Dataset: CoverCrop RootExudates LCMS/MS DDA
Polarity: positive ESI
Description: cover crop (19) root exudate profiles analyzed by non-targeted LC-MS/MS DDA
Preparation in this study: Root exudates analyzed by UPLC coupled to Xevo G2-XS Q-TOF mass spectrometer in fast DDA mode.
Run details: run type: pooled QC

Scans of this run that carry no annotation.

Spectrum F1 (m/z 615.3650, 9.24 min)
- 80.0572  14
- 113.1177  11
- 133.0849  9
- 177.1239  15
- 234.1556  15
- 301.0941  11
- 302.0762  8
- 309.1858  18
- 322.1800  9
- 381.1462  9
- 440.3147  11
- 450.2077  15
- 492.9498  8
- 493.0693  8
- 504.3263  10
- 514.3710  11
- 572.3106  15
- 615.3591  100

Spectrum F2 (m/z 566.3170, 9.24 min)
- 81.0704  57
- 105.0698  79
- 113.1010  43
- 124.0374  38
- 133.0906  42
- 140.0757  83
- 212.1249  72
- 215.1488  43
- 257.2336  79
- 310.1917  91
- 326.2517  49
- 345.2694  58
- 357.1458  100
- 389.1598  43
- 442.8214  43
- 495.2646  51
- 509.0679  49
- 522.3478  47

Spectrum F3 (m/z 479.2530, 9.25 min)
- 216.1791  11
- 221.1528  8
- 281.1438  10
- 296.3016  17
- 314.1315  8
- 317.1945  11
- 320.0365  11
- 351.1335  100
- 351.1557  8
- 352.1385  14
- 357.8112  9
- 361.2914  13
- 370.3453  8
- 371.2194  40
- 374.1358  8
- 439.2166  9
- 446.3030  17
- 462.2911  9

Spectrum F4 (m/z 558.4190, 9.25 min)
- 112.1101  3
- 201.1150  79
- 202.1099  4
- 242.1409  3
- 265.1076  3
- 274.0476  7
- 283.2650  100
- 284.2736  10
- 334.2052  2
- 360.0600  2
- 363.1750  3
- 428.1796  2
- 441.2766  2
- 475.9192  2
- 485.7576  5
- 510.3779  2
- 513.4005  3
- 541.3969  3

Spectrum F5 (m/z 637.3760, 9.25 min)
- 182.1642  38
- 184.0714  28
- 200.1037  27
- 243.1396  31
- 308.1966  44
- 373.1498  30
- 397.6597  27
- 419.1142  29
- 447.2954  33
- 476.2585  27
- 482.7687  27
- 557.2493  34
- 563.3839  33
- 575.3396  33
- 589.2939  27
- 593.3574  27
- 597.3473  34
- 620.4141  100

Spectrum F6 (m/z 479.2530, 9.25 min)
- 252.2022  6
- 275.2248  6
- 292.2163  5
- 338.1860  5
- 351.1317  100
- 352.1332  10
- 353.1512  5
- 356.1354  5
- 369.1476  9
- 371.2068  8
- 371.2228  32
- 371.2428  7
- 372.2310  11
- 380.2062  10
- 385.2830  5
- 398.1895  6
- 418.3020  5
- 463.2266  5

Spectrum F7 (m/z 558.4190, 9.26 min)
- 155.1143  8
- 186.1283  5
- 201.1128  100
- 201.1311  16
- 216.0146  11
- 242.0613  5
- 274.1641  7
- 283.2580  55
- 283.2720  85
- 284.2725  15
- 340.9978  6
- 383.3071  6
- 412.2646  6
- 439.3358  5
- 502.4109  5
- 516.2086  4
- 536.7579  18
- 540.3969  5

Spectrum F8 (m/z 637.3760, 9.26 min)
- 221.1416  25
- 224.2428  38
- 270.1277  26
- 351.1342  23
- 357.1485  40
- 357.1625  25
- 367.1192  31
- 369.0786  33
- 372.9764  37
- 394.2814  25
- 397.1895  25
- 397.2264  41
- 450.4057  100
- 466.2762  33
- 541.3690  27
- 542.7286  32
- 597.3599  69
- 617.2543  33

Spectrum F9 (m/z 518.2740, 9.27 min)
- 104.1098  19
- 271.1292  16
- 289.1463  46
- 292.2151  22
- 303.1612  27
- 303.1783  10
- 304.1595  11
- 317.1329  13
- 331.1567  21
- 335.1834  14
- 351.1410  16
- 355.1252  32
- 363.1835  100
- 377.1995  13
- 396.1468  14
- 459.2507  28
- 482.2737  11
- 488.3175  10

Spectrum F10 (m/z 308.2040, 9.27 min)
- 98.9836  39
- 98.9903  25
- 151.0243  30
- 155.0520  34
- 156.8935  26
- 175.1389  26
- 180.1454  26
- 193.1051  29
- 195.1166  45
- 223.1272  30
- 231.1217  26
- 234.1103  32
- 235.1637  26
- 249.1272  39
- 251.1408  26
- 263.0925  26
- 279.0766  25
- 292.1248  100

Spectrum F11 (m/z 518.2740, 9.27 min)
- 104.1109  19
- 257.1144  24
- 289.1539  23
- 291.1980  15
- 303.1585  22
- 304.1622  16
- 317.1371  49
- 331.1635  35
- 335.1900  30
- 355.1232  35
- 363.1750  100
- 378.2069  19
- 392.1580  19
- 395.2002  18
- 439.9324  18
- 459.2603  25
- 479.2772  20
- 518.2708  20

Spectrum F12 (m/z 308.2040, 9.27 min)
- 98.9842  38
- 109.0737  25
- 112.9905  22
- 145.0659  20
- 145.1045  14
- 163.0803  17
- 179.0777  18
- 184.8862  22
- 195.1416  17
- 219.0928  23
- 219.1732  23
- 249.0784  28
- 249.1375  22
- 262.0983  25
- 279.2140  16
- 292.1348  16
- 300.6895  100
- 308.2053  16

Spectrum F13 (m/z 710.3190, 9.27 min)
- 97.0682  8
- 134.0907  7
- 357.1519  100
- 388.2690  9
- 398.1738  7
- 433.1767  9
- 442.1239  8
- 563.2788  10
- 629.3055  11
- 642.0522  14
- 669.3024  15
- 670.3178  16
- 676.7192  7
- 693.4836  7
- 696.1392  9
- 701.9680  8
- 706.3850  7
- 710.3199  12

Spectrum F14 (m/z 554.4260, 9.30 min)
- 89.0635  21
- 112.1113  31
- 113.0814  21
- 113.1128  22
- 123.0885  34
- 124.1086  19
- 156.1003  23
- 223.0936  28
- 257.0873  24
- 299.2557  62
- 394.1781  25
- 411.2294  53
- 437.2361  21
- 439.1760  22
- 512.8073  34
- 531.4788  32
- 536.4422  21
- 554.4304  100

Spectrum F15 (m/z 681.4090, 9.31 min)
- 160.0434  46
- 357.1430  63
- 364.2256  44
- 369.1359  35
- 369.2508  71
- 371.2271  62
- 400.4609  50
- 413.8982  59
- 452.9704  33
- 495.2140  42
- 523.2782  38
- 597.2267  33
- 597.2476  44
- 637.8506  38
- 641.0270  100
- 657.4256  38
- 660.3732  51
- 663.3538  42

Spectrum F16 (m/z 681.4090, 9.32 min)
- 313.2810  6
- 335.1724  7
- 357.1678  7
- 357.2546  9
- 379.2133  6
- 395.1973  13
- 438.1996  8
- 487.0710  6
- 506.2936  5
- 561.3622  8
- 571.9433  6
- 589.6564  6
- 641.2194  6
- 641.2601  6
- 641.3459  7
- 644.3027  8
- 659.3842  7
- 681.4097  100

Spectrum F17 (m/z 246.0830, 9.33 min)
- 91.0586  6
- 115.0534  7
- 117.0673  17
- 124.0834  6
- 124.0924  24
- 127.0552  5
- 136.9373  6
- 144.0859  6
- 145.0683  17
- 162.9896  8
- 171.0468  6
- 172.0711  10
- 186.0927  100
- 187.1030  62
- 188.1016  6
- 204.0633  5
- 232.1055  10
- 244.1082  6

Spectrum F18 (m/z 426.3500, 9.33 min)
- 114.0866  9
- 125.0683  6
- 158.0797  5
- 213.1324  5
- 215.1178  6
- 241.1597  6
- 243.1210  9
- 259.2446  9
- 321.2262  10
- 322.2891  5
- 322.3153  11
- 323.3156  100
- 323.3397  8
- 324.3218  36
- 343.1427  6
- 365.7106  7
- 386.2812  7
- 390.2954  7

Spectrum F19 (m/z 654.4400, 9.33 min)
- 174.0710  98
- 267.1691  58
- 270.1586  52
- 284.2621  50
- 335.2376  100
- 341.1678  69
- 357.1627  62
- 365.1935  52
- 425.1332  50
- 429.2013  58
- 487.0057  52
- 559.2984  52
- 572.9567  75
- 609.2638  79
- 613.3394  60
- 618.3813  60
- 627.3216  83
- 632.3374  67

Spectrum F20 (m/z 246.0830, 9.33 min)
- 83.0621  11
- 91.0595  6
- 107.0677  7
- 117.0682  9
- 124.0890  100
- 127.0564  11
- 131.0865  8
- 145.0621  8
- 145.0713  19
- 147.0735  7
- 158.0929  11
- 160.1053  6
- 186.0888  52
- 186.1042  18
- 187.1024  85
- 188.1154  7
- 217.0979  6
- 232.0970  9

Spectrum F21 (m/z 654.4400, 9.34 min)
- 114.0916  41
- 233.0983  35
- 289.2605  40
- 357.1467  100
- 358.1479  64
- 373.2008  35
- 384.1830  52
- 419.1256  41
- 441.3353  35
- 444.8770  59
- 480.4172  37
- 486.2225  38
- 500.2142  38
- 526.4043  40
- 569.2133  37
- 608.4396  37
- 613.3535  78
- 614.2392  38

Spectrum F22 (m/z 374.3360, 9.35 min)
- 57.0717  2
- 74.0602  3
- 88.0764  3
- 107.0862  3
- 118.0863  5
- 122.0805  9
- 183.1164  3
- 250.0358  11
- 252.0140  2
- 283.1841  2
- 285.1789  4
- 326.3436  100
- 327.3444  20
- 334.0255  3
- 338.3442  5
- 356.3496  9
- 357.1505  3
- 368.3080  3

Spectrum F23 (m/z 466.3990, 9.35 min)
- 121.0976  10
- 122.9475  6
- 133.0879  8
- 320.3376  6
- 346.2067  8
- 348.3275  50
- 349.3274  17
- 357.1467  32
- 366.3400  100
- 367.3434  13
- 384.1494  12
- 384.3448  17
- 384.3631  27
- 385.1473  15
- 385.3643  15
- 402.1861  9
- 423.3008  22
- 426.1538  12

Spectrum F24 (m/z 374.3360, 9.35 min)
- 58.0637  6
- 88.0782  4
- 118.0882  6
- 122.0794  5
- 268.3183  5
- 281.6942  4
- 296.7881  4
- 312.3342  11
- 312.3456  3
- 326.3437  100
- 327.3478  14
- 328.2438  7
- 333.1863  3
- 334.8640  3
- 338.3482  17
- 339.3474  3
- 356.3472  9
- 356.3654  8

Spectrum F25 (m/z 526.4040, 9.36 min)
- 211.0994  55
- 221.1402  73
- 266.1461  70
- 307.2887  50
- 313.2828  57
- 347.2487  54
- 359.1293  63
- 363.1356  48
- 384.0402  59
- 425.8599  63
- 444.1206  70
- 452.2448  50
- 469.2635  61
- 485.3357  52
- 491.3492  100
- 504.7706  54
- 508.2458  86
- 508.4231  77

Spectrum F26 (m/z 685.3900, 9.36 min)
- 189.1323  44
- 327.1607  43
- 351.2224  32
- 357.1488  42
- 381.1262  100
- 382.1455  32
- 417.1265  22
- 440.2129  21
- 466.3007  42
- 519.3474  22
- 520.3484  39
- 545.6525  19
- 557.7625  19
- 593.1041  29
- 603.3568  24
- 644.3045  20
- 649.4951  25
- 667.4295  19

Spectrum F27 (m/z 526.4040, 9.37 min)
- 156.1367  70
- 209.1093  44
- 211.0872  74
- 238.1253  51
- 245.1595  46
- 271.0984  44
- 314.2441  88
- 317.1926  98
- 357.1767  100
- 397.2183  46
- 401.8162  46
- 413.9061  47
- 417.3230  58
- 444.0832  74
- 468.2616  60
- 485.2454  44
- 491.3452  63
- 510.3058  46

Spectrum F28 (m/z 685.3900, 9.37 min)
- 241.1556  23
- 270.3152  20
- 298.1795  21
- 311.1872  18
- 351.1721  26
- 351.2291  20
- 381.1323  100
- 382.1348  49
- 416.3210  20
- 445.3451  18
- 513.2644  20
- 515.2737  28
- 550.3287  73
- 569.1677  18
- 574.6787  21
- 644.3514  20
- 650.4333  18
- 679.6992  18

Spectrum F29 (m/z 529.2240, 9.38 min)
- 89.0575  48
- 93.0712  30
- 123.1274  75
- 189.0964  100
- 271.1680  51
- 277.1825  41
- 308.0803  33
- 351.1377  36
- 363.2855  34
- 365.1516  63
- 372.2340  55
- 391.2086  48
- 406.7417  33
- 411.9638  41
- 437.2476  66
- 455.1985  51
- 455.2314  55
- 484.3605  34

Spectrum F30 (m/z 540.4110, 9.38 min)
- 81.0757  39
- 177.1187  31
- 293.0840  50
- 313.2841  86
- 357.1478  79
- 428.6949  36
- 440.3770  66
- 440.8122  32
- 441.8101  69
- 443.2000  38
- 444.2239  35
- 458.3457  34
- 458.9053  36
- 499.2140  42
- 499.3394  68
- 500.2727  44
- 520.9481  38
- 540.4143  100

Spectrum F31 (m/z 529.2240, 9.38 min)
- 138.0327  62
- 176.0978  60
- 177.1175  62
- 181.1198  57
- 206.0435  62
- 214.0699  72
- 305.2084  70
- 333.1121  55
- 357.1642  66
- 365.1427  89
- 431.7510  62
- 445.9899  100
- 447.7821  62
- 450.1384  72
- 482.1667  70
- 489.3325  77
- 509.1314  62
- 511.4295  57

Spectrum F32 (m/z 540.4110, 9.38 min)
- 98.0258  28
- 173.1144  26
- 215.1774  44
- 268.0944  50
- 306.2548  21
- 313.2978  27
- 320.1537  26
- 334.3104  24
- 357.1512  100
- 378.0976  21
- 391.3060  31
- 395.2184  33
- 398.2371  22
- 458.3785  29
- 458.4338  33
- 476.2169  59
- 497.3627  22
- 500.2225  35

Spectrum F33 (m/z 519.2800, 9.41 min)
- 183.0658  25
- 187.1237  49
- 252.0631  25
- 325.2201  23
- 329.2113  36
- 351.1363  58
- 351.1494  100
- 379.2334  59
- 392.3101  21
- 420.2978  25
- 423.1289  26
- 432.2494  21
- 455.1317  42
- 466.7517  23
- 475.3604  26
- 478.2830  21
- 497.2885  34
- 501.3122  21

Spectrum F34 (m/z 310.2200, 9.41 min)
- 93.0717  57
- 105.0762  64
- 109.1056  51
- 119.0455  65
- 125.0669  45
- 133.1044  35
- 135.1187  39
- 153.0203  69
- 195.1218  100
- 209.0890  35
- 211.1678  39
- 223.1246  57
- 223.1570  36
- 228.1444  45
- 251.1415  48
- 267.2026  75
- 282.2179  36
- 293.2202  39

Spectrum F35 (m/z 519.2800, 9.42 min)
- 89.0705  32
- 131.0720  17
- 133.0999  16
- 145.0820  41
- 164.9871  17
- 174.0437  34
- 175.0514  16
- 236.1121  18
- 257.2272  20
- 283.2587  18
- 306.1533  24
- 317.2694  23
- 351.1218  72
- 351.1373  100
- 439.2067  17
- 459.2658  18
- 479.3069  34
- 480.2473  30

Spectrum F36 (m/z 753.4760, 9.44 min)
- 329.1915  4
- 366.1498  5
- 412.1210  6
- 419.8323  5
- 459.7253  4
- 461.9423  7
- 487.1041  5
- 500.1401  5
- 571.3463  5
- 590.6702  13
- 637.3669  12
- 668.1287  5
- 671.1743  4
- 674.0880  4
- 712.3579  4
- 736.6297  4
- 749.3954  4
- 753.4854  100

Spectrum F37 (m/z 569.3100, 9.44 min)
- 95.0003  52
- 177.0969  67
- 192.9519  42
- 194.1180  39
- 239.9858  37
- 325.1295  39
- 327.2840  56
- 339.3608  64
- 371.2302  42
- 395.9569  45
- 401.3247  100
- 426.9263  44
- 468.1758  87
- 501.3528  42
- 529.2380  61
- 530.2122  62
- 552.4709  61
- 561.3514  75

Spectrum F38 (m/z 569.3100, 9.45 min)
- 151.0846  81
- 187.1117  43
- 286.2474  93
- 300.2688  43
- 325.1414  43
- 357.1411  72
- 364.1331  93
- 385.1879  48
- 387.1463  50
- 387.1673  100
- 408.6506  52
- 439.2381  53
- 441.2301  43
- 445.2883  62
- 448.1766  43
- 458.3256  43
- 463.7684  57
- 505.2251  47

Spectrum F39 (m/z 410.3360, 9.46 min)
- 86.0614  11
- 93.0745  3
- 100.9501  2
- 105.0314  3
- 114.0565  100
- 127.9953  2
- 132.0652  9
- 132.0716  8
- 173.1379  3
- 209.1104  5
- 242.0955  3
- 253.2002  4
- 266.1325  2
- 282.8704  3
- 328.2855  11
- 328.3078  2
- 329.1514  3
- 337.1163  2

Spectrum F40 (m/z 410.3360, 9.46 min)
- 86.0593  21
- 86.0650  10
- 114.0551  100
- 114.0614  26
- 132.0678  35
- 153.0853  4
- 196.1457  6
- 201.0137  4
- 252.1252  3
- 272.2162  5
- 273.1210  5
- 282.0873  4
- 328.2915  15
- 329.2704  4
- 340.1335  5
- 369.1573  10
- 369.1743  4
- 371.1544  4

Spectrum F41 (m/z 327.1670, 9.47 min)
- 57.0687  26
- 105.0699  30
- 135.0905  37
- 151.0756  41
- 151.0858  25
- 153.1075  46
- 165.0585  27
- 171.0780  26
- 213.1072  42
- 225.0948  34
- 233.1145  32
- 241.0829  50
- 241.0945  34
- 243.1033  70
- 269.1118  26
- 269.1198  70
- 270.1156  39
- 271.1310  100

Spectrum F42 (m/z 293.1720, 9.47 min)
- 91.0535  45
- 91.0591  37
- 93.0708  46
- 105.0669  37
- 112.1249  34
- 123.0890  38
- 132.0719  43
- 135.1217  100
- 137.0569  42
- 137.1382  34
- 157.0969  37
- 158.1102  48
- 173.0803  42
- 211.0674  37
- 215.1764  38
- 222.1219  34
- 241.1981  34
- 265.1927  69

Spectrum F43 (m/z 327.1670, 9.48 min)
- 70.0782  57
- 119.0911  37
- 119.9597  45
- 127.0264  36
- 151.0791  70
- 159.0768  29
- 176.1283  50
- 186.2206  23
- 187.0871  55
- 213.0532  35
- 241.0857  100
- 242.0966  50
- 243.1387  29
- 244.0552  26
- 267.1109  38
- 269.1193  83
- 271.1363  43
- 283.1349  31

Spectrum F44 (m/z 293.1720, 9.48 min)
- 91.0547  100
- 105.0727  45
- 109.1107  25
- 112.1243  78
- 113.0974  19
- 117.0744  19
- 119.0896  19
- 123.1213  55
- 148.0797  30
- 154.0739  24
- 156.1424  28
- 165.1156  20
- 217.1075  29
- 235.1511  26
- 241.2083  19
- 243.2182  20
- 250.1647  31
- 267.8266  26

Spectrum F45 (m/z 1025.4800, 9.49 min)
- 357.1457  6
- 615.3223  2
- 691.3076  14
- 691.3428  6
- 692.3007  1
- 692.3193  2
- 775.7393  2
- 777.0775  2
- 804.3065  2
- 862.2883  2
- 909.2855  2
- 916.7983  4
- 930.0170  4
- 938.4662  2
- 943.1953  2
- 990.5850  2
- 998.1661  3
- 1025.4709  100

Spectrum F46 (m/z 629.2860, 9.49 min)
- 103.0401  100
- 133.0857  80
- 161.1262  30
- 177.1087  42
- 207.1238  24
- 243.8159  44
- 309.2070  43
- 385.1869  39
- 422.1921  29
- 468.1569  31
- 471.1338  37
- 473.2687  25
- 473.7560  56
- 506.0853  41
- 533.3166  36
- 552.3181  25
- 570.6710  28
- 573.2815  26

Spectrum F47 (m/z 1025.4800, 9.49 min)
- 317.2076  2
- 357.1777  2
- 569.3172  2
- 691.3088  33
- 692.2979  3
- 692.3229  3
- 714.3939  2
- 843.7281  3
- 895.4253  2
- 923.9561  3
- 961.4572  2
- 984.5642  2
- 985.2766  2
- 986.8521  2
- 1006.1334  2
- 1008.4048  2
- 1014.2289  2
- 1025.4677  100

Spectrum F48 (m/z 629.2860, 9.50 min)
- 103.0308  9
- 103.0387  13
- 133.0918  22
- 140.0668  6
- 169.0731  7
- 177.1095  10
- 219.1304  9
- 227.2002  5
- 235.1189  8
- 264.2010  15
- 297.1856  6
- 304.9168  6
- 497.7518  6
- 542.8808  10
- 558.7187  20
- 588.3846  19
- 613.4133  13
- 629.2908  100

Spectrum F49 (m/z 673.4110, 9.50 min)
- 89.0597  13
- 112.1092  6
- 131.0667  7
- 133.0895  6
- 167.1295  16
- 221.1315  5
- 317.1710  9
- 352.1920  6
- 386.1844  8
- 508.3051  11
- 515.7513  8
- 517.2756  8
- 518.2740  6
- 592.3605  9
- 632.7949  7
- 639.8344  7
- 665.3481  6
- 673.4152  100

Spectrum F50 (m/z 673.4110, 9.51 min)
- 98.0640  72
- 103.0334  43
- 103.0457  83
- 164.1022  40
- 174.0336  43
- 175.0972  40
- 303.0421  45
- 304.1563  65
- 373.1938  83
- 446.3520  42
- 517.2998  82
- 518.2803  70
- 525.7043  60
- 538.9722  50
- 614.1835  45
- 614.7654  43
- 633.3297  100
- 634.0767  83

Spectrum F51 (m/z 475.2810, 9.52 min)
- 105.0424  6
- 287.1833  4
- 351.1330  31
- 351.1459  7
- 352.1392  100
- 353.1299  25
- 353.1474  6
- 369.1418  6
- 370.1478  4
- 370.1647  7
- 394.1647  7
- 394.1971  7
- 396.2274  5
- 402.2404  4
- 420.7432  4
- 436.1950  6
- 443.2124  5
- 455.2640  4

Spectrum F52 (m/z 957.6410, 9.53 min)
- 115.9617  4
- 646.2853  12
- 653.6302  4
- 682.1982  3
- 755.4095  5
- 773.5739  4
- 790.9447  3
- 821.7757  7
- 828.0883  4
- 853.0236  3
- 868.1273  4
- 908.4806  6
- 918.5887  3
- 939.1747  4
- 940.9827  8
- 944.4369  4
- 949.6153  5
- 957.6394  100

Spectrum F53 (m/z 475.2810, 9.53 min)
- 118.0680  17
- 225.1169  10
- 262.0661  8
- 263.1319  7
- 351.1301  48
- 352.1349  100
- 353.1171  15
- 353.1344  67
- 353.1540  15
- 366.1835  16
- 370.1428  10
- 374.2269  17
- 376.2774  11
- 435.2151  8
- 444.3326  13
- 449.3054  14
- 457.1419  8
- 458.3072  9

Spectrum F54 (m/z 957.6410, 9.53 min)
- 152.1186  10
- 235.1673  8
- 251.1380  4
- 413.1284  4
- 455.2329  4
- 537.9003  5
- 571.0414  4
- 599.2934  6
- 603.3126  5
- 800.9879  4
- 802.3359  5
- 815.4267  4
- 840.6541  14
- 849.3055  4
- 858.4905  4
- 914.0507  5
- 918.5881  6
- 957.6356  100

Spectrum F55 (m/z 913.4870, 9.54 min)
- 296.3444  4
- 470.5587  3
- 557.9409  3
- 623.2971  3
- 664.2715  3
- 670.3910  3
- 700.3126  3
- 709.8516  5
- 800.5498  7
- 836.5671  3
- 837.2514  3
- 845.4105  4
- 865.1389  3
- 868.1075  15
- 868.7444  13
- 872.3621  3
- 891.3151  4
- 913.4921  100

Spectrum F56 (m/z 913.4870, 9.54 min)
- 111.0420  9
- 300.2035  6
- 319.9982  16
- 535.3126  11
- 618.1579  11
- 682.2582  7
- 766.3944  7
- 774.8740  14
- 776.3979  10
- 829.3932  8
- 832.9984  10
- 855.2994  9
- 872.8938  8
- 888.3416  8
- 897.1336  15
- 898.9676  17
- 905.4926  8
- 913.4968  100

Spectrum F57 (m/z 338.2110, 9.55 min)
- 91.0099  66
- 143.0984  35
- 151.0750  15
- 164.9302  22
- 177.1281  17
- 187.1078  20
- 193.0503  15
- 238.1421  18
- 250.1716  27
- 252.1858  26
- 262.1416  16
- 293.1623  40
- 293.2075  21
- 297.2242  18
- 298.1286  17
- 298.2169  100
- 306.2081  18
- 338.2105  29

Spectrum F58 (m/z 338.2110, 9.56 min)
- 80.9497  39
- 83.0490  59
- 83.0864  39
- 93.0331  44
- 98.9646  39
- 125.0220  66
- 144.9804  50
- 145.1045  61
- 154.0809  38
- 181.0934  52
- 214.9276  38
- 223.1335  59
- 250.1834  41
- 252.1680  45
- 263.1629  64
- 278.1797  83
- 280.2694  48
- 328.7132  100

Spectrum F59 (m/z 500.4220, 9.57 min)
- 119.0534  15
- 121.1002  34
- 138.1206  27
- 138.1297  37
- 182.0199  18
- 204.1147  56
- 215.1842  29
- 303.0889  18
- 332.1357  18
- 373.3570  30
- 374.1638  15
- 394.1067  17
- 405.3144  27
- 418.1828  15
- 454.2901  18
- 454.3372  20
- 465.4318  18
- 482.4429  100

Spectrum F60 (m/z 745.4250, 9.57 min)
- 89.0552  44
- 101.0646  26
- 133.0874  42
- 161.1259  29
- 177.1162  100
- 221.1437  33
- 265.1688  40
- 357.1526  33
- 411.2321  48
- 463.8849  29
- 488.0968  52
- 624.0609  32
- 642.7783  36
- 654.5408  43
- 663.5363  26
- 700.3976  36
- 704.9759  38
- 705.1081  27

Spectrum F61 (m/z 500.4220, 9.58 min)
- 131.0856  20
- 189.1669  37
- 211.9904  19
- 267.0977  17
- 278.1146  21
- 303.0867  27
- 315.0531  40
- 357.1415  34
- 365.3270  26
- 419.1273  33
- 455.4619  26
- 459.2145  18
- 461.1141  17
- 461.2649  17
- 482.4219  29
- 482.4420  100
- 483.4293  43
- 483.4521  28

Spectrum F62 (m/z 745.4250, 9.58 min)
- 101.0624  6
- 133.0849  9
- 134.0838  5
- 191.0900  5
- 207.1204  4
- 235.1164  4
- 279.0137  4
- 407.3228  7
- 425.2708  6
- 427.1498  5
- 443.2783  5
- 449.0923  5
- 472.7656  4
- 593.1432  5
- 686.5371  4
- 705.3220  5
- 728.4818  8
- 745.4210  100

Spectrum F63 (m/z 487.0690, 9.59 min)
- 71.0862  18
- 89.0591  32
- 107.0880  18
- 112.0773  22
- 157.1425  24
- 189.1289  16
- 230.1624  16
- 267.1742  16
- 271.1604  18
- 275.1359  18
- 291.0577  32
- 320.2001  21
- 344.0764  34
- 365.1472  100
- 365.1616  22
- 399.2616  20
- 406.1809  17
- 445.3792  17

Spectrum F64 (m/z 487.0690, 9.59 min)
- 148.1259  13
- 163.0712  13
- 204.0935  17
- 241.1902  23
- 291.1981  13
- 305.1182  17
- 332.1661  12
- 334.3086  17
- 343.0362  12
- 345.2306  15
- 359.1433  12
- 365.1501  100
- 383.3357  11
- 418.2200  13
- 446.1683  11
- 452.2356  13
- 454.7797  26
- 469.4143  12

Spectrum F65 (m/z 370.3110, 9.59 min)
- 82.0606  32
- 110.0595  39
- 128.0748  25
- 145.0803  41
- 165.1162  24
- 187.1567  25
- 191.1417  29
- 210.1282  37
- 245.0747  25
- 275.1212  39
- 282.8832  23
- 307.1764  27
- 313.2046  27
- 315.3246  30
- 324.6628  23
- 329.1904  42
- 329.2020  100
- 338.1645  25

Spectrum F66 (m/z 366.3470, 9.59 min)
- 83.0878  6
- 111.9831  3
- 112.1123  100
- 113.1177  5
- 121.0295  6
- 138.0620  3
- 161.1006  3
- 166.9904  6
- 181.1454  9
- 190.0516  5
- 205.9959  4
- 238.9239  3
- 239.1384  4
- 291.1823  5
- 311.2014  3
- 320.1620  4
- 321.1855  5
- 348.2871  4

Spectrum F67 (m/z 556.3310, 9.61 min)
- 160.0916  64
- 189.0990  51
- 224.9408  55
- 257.1113  66
- 281.1064  72
- 315.2074  62
- 383.1777  75
- 393.3235  53
- 409.2781  55
- 411.3666  47
- 413.1956  45
- 427.2129  66
- 471.1700  57
- 483.2835  45
- 519.2957  49
- 533.7684  100
- 541.2593  49
- 548.3199  62

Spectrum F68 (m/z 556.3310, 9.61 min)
- 89.0591  41
- 117.0871  47
- 133.0966  31
- 140.0728  74
- 193.9627  36
- 239.0690  30
- 274.2021  100
- 333.2029  33
- 340.8612  37
- 342.7100  33
- 352.1668  34
- 358.1568  30
- 400.2245  39
- 422.3895  47
- 477.0357  44
- 495.1678  34
- 500.8272  40
- 539.4163  34

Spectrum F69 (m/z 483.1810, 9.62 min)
- 118.9209  1
- 153.0668  1
- 162.9453  11
- 162.9615  2
- 177.0668  1
- 196.1068  2
- 221.0538  2
- 245.1163  2
- 253.1940  2
- 281.0415  6
- 281.0529  17
- 289.1913  2
- 293.0848  2
- 337.1099  100
- 338.1107  6
- 355.2324  1
- 372.0760  1
- 417.3247  2

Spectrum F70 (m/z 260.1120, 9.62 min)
- 91.0503  20
- 118.9247  31
- 118.9324  28
- 119.0845  14
- 136.9296  70
- 150.9688  52
- 156.0991  20
- 158.1049  17
- 161.0539  15
- 162.9467  100
- 167.9806  28
- 178.9650  25
- 191.0860  16
- 215.0715  17
- 231.1930  27
- 245.1308  18
- 246.1189  17
- 258.1442  23

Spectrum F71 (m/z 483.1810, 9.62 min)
- 81.0302  5
- 166.0931  6
- 210.1524  4
- 218.0961  6
- 239.0975  3
- 260.1871  4
- 281.0454  41
- 281.0670  5
- 282.2737  4
- 283.1988  6
- 293.0922  6
- 337.1058  99
- 337.1212  100
- 338.1115  10
- 338.1238  9
- 383.2176  4
- 384.1160  5
- 442.2739  4

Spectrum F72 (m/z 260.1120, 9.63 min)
- 69.0714  27
- 93.0717  39
- 95.0446  23
- 95.0889  26
- 118.9249  27
- 122.9684  34
- 136.9285  37
- 136.9355  61
- 137.9629  22
- 150.9679  50
- 162.9525  57
- 181.1013  51
- 217.1118  100
- 219.1240  27
- 220.1133  32
- 245.1203  56
- 245.1385  23
- 260.1115  24

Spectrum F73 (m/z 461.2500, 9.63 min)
- 146.9788  11
- 171.1217  28
- 171.9710  9
- 209.0935  13
- 221.0626  8
- 261.0410  13
- 301.1370  8
- 321.1316  10
- 338.1890  17
- 342.1180  9
- 351.2008  13
- 375.2328  8
- 385.0728  11
- 389.3251  10
- 415.2852  8
- 421.2331  60
- 421.2489  100
- 433.2874  18

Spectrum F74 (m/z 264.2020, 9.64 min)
- 93.0721  100
- 105.0782  39
- 139.0464  30
- 140.1058  30
- 142.0765  33
- 149.0271  54
- 163.0797  54
- 181.1183  43
- 182.9595  43
- 206.0957  30
- 212.0567  29
- 221.1149  38
- 222.1426  66
- 222.1920  46
- 223.1288  39
- 235.1330  41
- 235.1495  42
- 236.1438  31
